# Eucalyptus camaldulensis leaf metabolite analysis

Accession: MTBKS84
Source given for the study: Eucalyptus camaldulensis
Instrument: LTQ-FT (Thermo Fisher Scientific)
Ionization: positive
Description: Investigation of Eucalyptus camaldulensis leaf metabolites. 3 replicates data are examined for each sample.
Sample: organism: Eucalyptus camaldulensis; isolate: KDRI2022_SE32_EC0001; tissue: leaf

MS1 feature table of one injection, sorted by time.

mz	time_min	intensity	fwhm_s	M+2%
393.189	33.54	2.0e4	15	-
481.155	33.54	1.7e4	13	-
516.190	33.54	1.6e4	15	-
659.095	33.54	1.6e4	7	-
997.290	33.54	1.5e4	9	-
1059.506	33.54	1.2e4	13	-
516.218	33.54	1.1e4	15	-
1014.385	33.57	7.2e4	13	20
329.160	33.57	5.6e4	7	-
455.189	33.57	2.9e4	10	-
441.210	33.57	2.7e4	13	-
450.234	33.57	2.3e4	12	-
1107.460	33.57	2.3e4	15	-
563.232	33.57	2.1e4	10	-
419.228	33.57	2.0e4	9	-
467.153	33.57	1.5e4	12	-
1019.270	33.57	1.3e4	12	-
406.208	33.57	1.3e4	9	-
329.152	33.57	1.2e4	15	-
931.382	33.59	3.6e4	9	-
979.347	33.59	2.6e4	12	-
271.188	33.59	2.4e4	59	-
350.218	33.59	2.2e4	11	-
558.277	33.59	1.5e4	10	-
333.191	33.59	1.3e4	11	-
475.218	33.59	1.3e4	15	-
974.390	33.59	1.1e4	6	-
393.116	33.62	6.2e4	5	-
926.426	33.62	3.6e4	8	-
839.338	33.62	1.4e4	12	-
435.079	33.62	1.1e4	10	-
476.213	33.64	7.0e4	12	-
497.200	33.64	1.5e4	15	-
433.192	33.64	1.2e4	10	-
539.224	33.64	1.0e4	9	-
534.292	33.67	7.5e4	15	-
556.274	33.67	7.3e4	12	-
473.236	33.67	3.9e4	9	-
521.203	33.67	3.0e4	9	-
843.422	33.67	2.2e4	12	-
